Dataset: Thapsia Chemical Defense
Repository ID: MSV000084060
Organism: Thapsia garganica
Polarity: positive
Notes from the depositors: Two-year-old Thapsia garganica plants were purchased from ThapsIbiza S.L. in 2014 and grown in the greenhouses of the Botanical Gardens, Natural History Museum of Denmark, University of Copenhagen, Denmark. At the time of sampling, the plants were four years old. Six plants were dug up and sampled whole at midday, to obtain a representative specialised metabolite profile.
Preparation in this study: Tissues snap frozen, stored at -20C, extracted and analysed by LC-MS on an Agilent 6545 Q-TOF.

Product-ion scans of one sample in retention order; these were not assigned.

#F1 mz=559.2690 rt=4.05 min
MAIN PEAKS [15-100%]: 223.130 / 83.049 / 459.200 / 291.122 / 111.041
OTHER PEAKS [0-15%]: 179.083 / 113.096 / 157.100 / 237.145 / 267.098 / 249.088 / 83.010 / 55.053 / 201.149 / 224.134 / 269.135 / 223.205 / 355.151 / 327.156 / 215.068 / 277.106 / 460.200 / 111.004 / 415.170

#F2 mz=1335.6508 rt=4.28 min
MAIN PEAKS [15-100%]: 1335.647 / 685.320 / 673.319
OTHER PEAKS [0-15%]: 686.320

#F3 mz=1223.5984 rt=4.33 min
MAIN PEAKS [15-100%]: 573.267 / 237.146 / 673.319 / 291.122
OTHER PEAKS [0-15%]: 83.049 / 473.215 / 574.270 / 613.296

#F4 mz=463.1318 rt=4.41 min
MAIN PEAKS [15-100%]: 223.064 / 281.052 / 297.083 / 371.102 / 355.070 / 149.045
OTHER PEAKS [0-15%]: 207.032 / 429.089 / 341.018 / 167.055 / 282.051 / 445.120 / 224.064 / 298.082 / 73.046 / 267.000 / 356.071 / 372.102

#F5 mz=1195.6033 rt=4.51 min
MAIN PEAKS [15-100%]: 645.324 / 573.267 / 1195.601
OTHER PEAKS [0-15%]: 646.326 / 574.273

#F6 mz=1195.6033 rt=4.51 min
MAIN PEAKS [15-100%]: 585.303 / 645.324 / 573.267 / 237.146 / 341.135 / 485.251 / 291.123 / 83.049 / 545.271 / 473.214
OTHER PEAKS [0-15%]: 253.084 / 441.188 / 397.197 / 171.080 / 467.240 / 497.251 / 231.102 / 486.256 / 586.310 / 379.184 / 283.154 / 646.325 / 238.146 / 203.106 / 313.140 / 353.137 / 185.095 / 213.089

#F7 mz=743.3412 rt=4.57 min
MAIN PEAKS [15-100%]: 341.172 / 399.178 / 385.162
OTHER PEAKS [0-15%]: 381.166 / 271.169 / 297.181 / 299.163 / 211.147 / 342.175 / 341.265

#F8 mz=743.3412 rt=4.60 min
MAIN PEAKS [15-100%]: 341.172 / 385.162 / 399.176
OTHER PEAKS [0-15%]: 299.161 / 271.170 / 381.165 / 297.182 / 211.147 / 341.265 / 342.172

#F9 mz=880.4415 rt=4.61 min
MAIN PEAKS [15-100%]: 270.279 / 880.437
OTHER PEAKS [0-15%]: 88.075 / 57.069 / 71.085 / 271.278 / 270.339 / 862.434 / 70.065 / 174.135 / 58.064 / 85.102

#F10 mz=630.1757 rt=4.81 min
MAIN PEAKS [15-100%]: 355.069 / 281.050 / 429.088 / 371.098 / 223.063
OTHER PEAKS [0-15%]: 297.080 / 266.998 / 225.042 / 356.070 / 372.107 / 121.102 / 73.047 / 445.121 / 207.030 / 577.473 / 102.126 / 468.263 / 147.046 / 503.109 / 223.271

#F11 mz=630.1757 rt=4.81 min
MAIN PEAKS [15-100%]: 73.046 / 281.051 / 355.067 / 207.031 / 266.998 / 341.018 / 223.064
OTHER PEAKS [0-15%]: 149.045 / 400.982 / 225.043 / 441.224 / 428.162 / 137.060 / 260.210 / 268.983 / 111.034 / 131.085 / 320.152 / 339.036 / 81.070 / 213.074 / 297.082 / 265.014 / 133.101 / 147.063 / 192.978 / 234.189 / 206.993

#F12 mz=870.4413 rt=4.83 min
MAIN PEAKS [15-100%]: 508.267 / 870.438 / 385.163 / 526.277
OTHER PEAKS [0-15%]: 826.448 / 341.172 / 508.210 / 353.257 / 508.382 / 853.478 / 509.274

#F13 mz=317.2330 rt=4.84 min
MAIN PEAKS [15-100%]: 205.107 / 149.044 / 285.232 / 261.168 / 60.042 / 99.081 / 57.069
OTHER PEAKS [0-15%]: 255.228 / 257.155 / 285.277 / 149.079 / 211.145 / 235.193 / 287.049 / 112.083 / 149.099 / 216.179

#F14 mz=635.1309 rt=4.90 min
MAIN PEAKS [15-100%]: 635.129 / 81.068
OTHER PEAKS [0-15%]: 188.117 / 221.065 / 285.051 / 379.169 / 551.355 / 395.145 / 309.201 / 71.048 / 547.846 / 567.428 / 631.525 / 95.085 / 215.141 / 98.911 / 163.145 / 577.376 / 149.134 / 224.113 / 617.468 / 633.329 / 221.040 / 632.592 / 371.219 / 215.156 / 338.234 / 81.094

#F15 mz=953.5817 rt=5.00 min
MAIN PEAKS [15-100%]: 953.581
OTHER PEAKS [0-15%]: 341.114 / 506.277 / 819.548 / 948.371 / 938.987 / 467.246 / 315.153 / 775.391 / 948.469 / 558.383 / 187.225 / 947.673 / 950.075

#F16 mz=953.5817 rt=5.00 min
MAIN PEAKS [15-100%]: 953.582
OTHER PEAKS [0-15%]: 270.279 / 347.219 / 783.469 / 659.362 / 277.104 / 155.084 / 468.252 / 903.156 / 827.377 / 951.818 / 948.000 / 948.259 / 343.149 / 362.171 / 286.154 / 951.599 / 909.511 / 947.747 / 948.307 / 46.062 / 442.258 / 783.859

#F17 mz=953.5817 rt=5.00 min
MAIN PEAKS [15-100%]: 953.581
OTHER PEAKS [0-15%]: 270.277 / 697.339 / 535.284 / 197.131 / 659.357 / 212.155 / 418.316 / 647.379 / 127.110 / 477.244 / 365.103 / 627.266 / 221.150 / 948.883 / 253.117 / 269.157 / 239.141 / 351.161 / 467.241 / 367.227 / 677.371 / 335.253 / 950.224 / 936.455 / 655.391 / 409.110 / 347.705

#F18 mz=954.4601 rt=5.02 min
MAIN PEAKS [15-100%]: 954.456 / 270.279
OTHER PEAKS [0-15%]: 88.075 / 792.525 / 344.295 / 313.273 / 315.162 / 627.328 / 363.213 / 698.517 / 270.196 / 348.151 / 272.281 / 418.316 / 355.070 / 399.181 / 397.370 / 431.874 / 405.133 / 660.354 / 948.850 / 223.179 / 805.755

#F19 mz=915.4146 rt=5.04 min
MAIN PEAKS [15-100%]: 429.151 / 915.413 / 527.262 / 465.262 / 385.162 / 483.270
OTHER PEAKS [0-15%]: 871.424 / 367.149 / 528.264 / 430.154 / 882.560 / 466.263

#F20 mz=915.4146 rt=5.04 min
MAIN PEAKS [15-100%]: 385.162 / 483.272 / 429.152 / 465.260
OTHER PEAKS [0-15%]: 527.261 / 484.277 / 367.151 / 321.146 / 295.164 / 483.382

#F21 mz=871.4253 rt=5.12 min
MAIN PEAKS [15-100%]: 483.273 / 341.173 / 385.163 / 465.260
OTHER PEAKS [0-15%]: 527.262 / 484.273 / 297.182 / 321.145 / 342.174 / 483.379 / 341.265 / 339.156 / 295.167

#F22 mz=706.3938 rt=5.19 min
MAIN PEAKS [15-100%]: 706.393
OTHER PEAKS [0-15%]: 384.176 / 277.179 / 60.045 / 150.058 / 314.277 / 662.384 / 271.168 / 615.422 / 618.456 / 478.325 / 251.200 / 688.489 / 223.063 / 646.424 / 265.141 / 376.202 / 357.065 / 456.523 / 226.061 / 259.205 / 637.086 / 586.495 / 552.294 / 662.780 / 479.253 / 522.323 / 660.602

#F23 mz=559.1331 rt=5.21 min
MAIN PEAKS [15-100%]: 83.049 / 84.051 / 559.129
OTHER PEAKS [0-15%]: 55.054 / 73.046 / 74.052 / 85.055 / 207.032 / 84.089 / 56.058 / 223.063 / 170.067 / 458.226 / 129.115 / 91.052 / 83.095 / 95.085 / 57.068 / 248.104 / 285.944 / 267.002 / 213.161 / 211.145

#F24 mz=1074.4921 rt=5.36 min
MAIN PEAKS [15-100%]: 385.162 / 386.166 / 341.172
OTHER PEAKS [0-15%]: 342.175 / 367.150 / 327.158 / 668.330 / 667.325 / 368.155 / 328.160 / 712.317 / 711.316 / 385.254

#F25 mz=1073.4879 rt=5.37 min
MAIN PEAKS [15-100%]: 1073.488 / 385.162 / 711.314
OTHER PEAKS [0-15%]: 667.322 / 341.171 / 1029.498 / 712.314 / 1030.500 / 386.165

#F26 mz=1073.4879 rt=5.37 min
MAIN PEAKS [15-100%]: 385.162 / 341.172
OTHER PEAKS [0-15%]: 367.151 / 667.323 / 327.158 / 711.312 / 386.164 / 323.160 / 385.258

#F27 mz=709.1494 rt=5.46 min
MAIN PEAKS [15-100%]: 709.149 / 384.178
OTHER PEAKS [0-15%]: 385.182

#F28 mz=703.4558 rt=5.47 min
MAIN PEAKS [15-100%]: 344.186 / 703.460
OTHER PEAKS [0-15%]: 371.100 / 686.427 / 325.238 / 355.070 / 223.064 / 447.100 / 429.091 / 345.189 / 344.279 / 312.159 / 373.081 / 297.081 / 445.118 / 687.426 / 281.051

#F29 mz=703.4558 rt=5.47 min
MAIN PEAKS [15-100%]: 344.186 / 355.070 / 312.160
OTHER PEAKS [0-15%]: 429.088 / 371.102 / 325.237 / 281.052 / 223.063 / 239.143 / 299.163 / 297.083 / 345.189 / 284.165 / 344.279 / 316.191 / 267.139 / 270.148 / 615.385

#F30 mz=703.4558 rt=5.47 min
MAIN PEAKS [15-100%]: 239.144 / 281.052 / 225.127 / 284.165 / 299.164 / 267.139 / 325.237 / 241.159 / 355.071 / 312.161 / 73.047 / 231.102 / 341.018 / 266.998
OTHER PEAKS [0-15%]: 344.186 / 197.132 / 223.063 / 207.032 / 271.169 / 269.155 / 270.149 / 211.148 / 242.152 / 295.133 / 429.091 / 251.142 / 195.117 / 221.131

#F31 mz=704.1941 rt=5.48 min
MAIN PEAKS [15-100%]: 344.186 / 371.101 / 345.189 / 429.088 / 355.072 / 447.100 / 223.063 / 687.429 / 299.062 / 297.083
OTHER PEAKS [0-15%]: 445.122 / 281.052 / 704.195 / 326.241 / 373.082 / 669.151 / 575.507 / 521.116 / 225.042 / 372.103 / 344.281 / 325.238 / 371.177 / 430.089 / 73.048

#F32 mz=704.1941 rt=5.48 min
MAIN PEAKS [15-100%]: 355.070 / 344.186 / 345.190 / 429.089 / 223.064 / 371.102 / 281.051 / 297.083 / 312.161
OTHER PEAKS [0-15%]: 445.120 / 239.142 / 313.165 / 341.017 / 300.167 / 430.091 / 575.504 / 284.165 / 325.238 / 267.137 / 299.164 / 285.165 / 326.243 / 299.064 / 240.146 / 225.044 / 167.056 / 372.103 / 282.051

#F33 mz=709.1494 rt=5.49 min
MAIN PEAKS [15-100%]: 709.148 / 384.178
OTHER PEAKS [0-15%]: 385.180

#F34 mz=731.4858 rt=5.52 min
MAIN PEAKS [15-100%]: 344.186 / 731.483 / 312.159
OTHER PEAKS [0-15%]: 325.237 / 46.064 / 239.143 / 267.138 / 284.163 / 344.279 / 345.185 / 327.158 / 270.148

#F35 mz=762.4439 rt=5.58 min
MAIN PEAKS [15-100%]: 325.237
OTHER PEAKS [0-15%]: 237.126 / 285.148 / 269.151 / 239.143 / 257.153 / 195.117 / 205.195 / 313.143 / 95.085 / 269.212 / 271.169 / 195.138 / 69.070 / 135.117 / 86.095 / 209.132 / 297.148 / 225.126 / 283.131 / 223.204 / 211.147 / 286.151 / 101.058 / 107.086 / 265.121 / 325.144 / 125.096

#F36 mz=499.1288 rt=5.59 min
MAIN PEAKS [15-100%]: 209.027 / 111.079 / 223.064 / 209.134 / 67.053 / 105.070 / 95.082 / 354.028 / 483.048
OTHER PEAKS [0-15%]: 207.849 / 209.093 / 295.934 / 185.059 / 499.135 / 483.104 / 227.074 / 111.122 / 209.193 / 67.086 / 223.157

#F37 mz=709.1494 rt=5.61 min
MAIN PEAKS [15-100%]: 709.149
OTHER PEAKS [0-15%]: 384.178 / 107.086 / 704.786

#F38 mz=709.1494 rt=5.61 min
MAIN PEAKS [15-100%]: 709.148
OTHER PEAKS [0-15%]: 384.180 / 665.396 / 385.179 / 597.482 / 134.982 / 371.095 / 357.070 / 411.306 / 277.179 / 186.224 / 340.188 / 704.953 / 275.202

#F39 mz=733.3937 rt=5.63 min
MAIN PEAKS [15-100%]: 733.392 / 571.513
OTHER PEAKS [0-15%]: 689.402 / 570.509 / 553.501 / 552.499 / 571.629 / 690.405

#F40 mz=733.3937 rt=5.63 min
MAIN PEAKS [15-100%]: 689.402 / 733.391 / 571.512 / 553.501
OTHER PEAKS [0-15%]: 570.508 / 341.171 / 690.405 / 552.495 / 535.491 / 281.267

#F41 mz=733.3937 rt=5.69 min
MAIN PEAKS [15-100%]: 571.513 / 553.503 / 689.403 / 570.510
OTHER PEAKS [0-15%]: 552.498 / 733.392 / 535.491 / 60.044 / 280.262 / 571.631 / 341.171 / 262.253 / 281.266 / 534.487

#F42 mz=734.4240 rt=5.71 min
MAIN PEAKS [15-100%]: 734.425 / 572.516 / 571.512 / 570.509
OTHER PEAKS [0-15%]: 690.406 / 554.503 / 384.177 / 552.495 / 536.494

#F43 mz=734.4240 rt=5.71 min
MAIN PEAKS [15-100%]: 734.425 / 572.516 / 554.506 / 571.513
OTHER PEAKS [0-15%]: 553.502 / 552.499 / 690.403 / 570.512 / 384.178 / 60.045 / 184.074 / 272.256 / 536.494 / 281.264 / 716.460 / 518.479 / 316.274 / 716.550 / 229.121 / 77.040 / 44.050 / 62.048 / 282.240 / 572.637 / 89.078 / 397.210 / 81.071 / 280.263

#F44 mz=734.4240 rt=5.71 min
MAIN PEAKS [15-100%]: 384.178 / 734.425 / 60.044 / 263.256 / 554.504
OTHER PEAKS [0-15%]: 262.251 / 281.266 / 245.226 / 298.273 / 282.271 / 690.406 / 553.499 / 536.501 / 280.264 / 263.236 / 110.097 / 552.499 / 264.260 / 133.100 / 299.275 / 135.116 / 264.239 / 385.182 / 250.251 / 385.161 / 46.064 / 44.049 / 184.074

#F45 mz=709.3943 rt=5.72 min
MAIN PEAKS [15-100%]: 709.391
OTHER PEAKS [0-15%]: 385.161 / 365.229 / 386.158 / 691.438 / 597.484 / 325.240 / 157.042 / 351.253 / 575.504 / 663.433 / 666.396

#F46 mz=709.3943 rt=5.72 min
MAIN PEAKS [15-100%]: 385.161 / 709.392 / 365.230
OTHER PEAKS [0-15%]: 323.162 / 325.234 / 384.178 / 386.165 / 341.170 / 205.194

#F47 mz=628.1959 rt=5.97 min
MAIN PEAKS [15-100%]: 355.071 / 371.102 / 223.064 / 429.090 / 281.052
OTHER PEAKS [0-15%]: 341.019 / 445.121 / 297.083 / 356.071 / 266.999 / 73.046 / 372.102 / 149.045

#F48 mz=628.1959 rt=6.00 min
MAIN PEAKS [15-100%]: 355.071 / 371.103 / 223.064 / 429.090 / 281.052 / 297.083
OTHER PEAKS [0-15%]: 445.121 / 341.018 / 267.000 / 73.046 / 356.073 / 149.045 / 372.101 / 355.161 / 430.092 / 371.199

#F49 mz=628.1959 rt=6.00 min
MAIN PEAKS [15-100%]: 267.000 / 73.047 / 281.052 / 223.064 / 207.033 / 355.071 / 341.019
OTHER PEAKS [0-15%]: 147.065 / 149.044 / 267.998 / 265.020 / 73.089 / 282.055 / 356.074 / 324.987 / 267.083 / 45.015 / 221.083 / 250.968 / 339.039 / 342.020

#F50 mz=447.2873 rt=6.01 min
MAIN PEAKS [15-100%]: 187.036 / 73.046 / 161.097 / 61.048 / 135.066
OTHER PEAKS [0-15%]: 187.793 / 187.906 / 342.154 / 206.174 / 61.088 / 161.143 / 73.078

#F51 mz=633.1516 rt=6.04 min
MAIN PEAKS [15-100%]: 633.151 / 309.225 / 60.044 / 355.170
OTHER PEAKS [0-15%]: 268.998 / 193.120 / 221.110 / 308.215 / 249.163 / 359.061 / 629.102 / 237.147 / 479.305 / 123.844 / 111.080 / 357.067 / 152.079 / 294.329 / 249.109 / 95.049 / 152.092 / 226.125 / 392.341 / 631.575 / 355.194 / 294.362 / 269.037 / 473.390
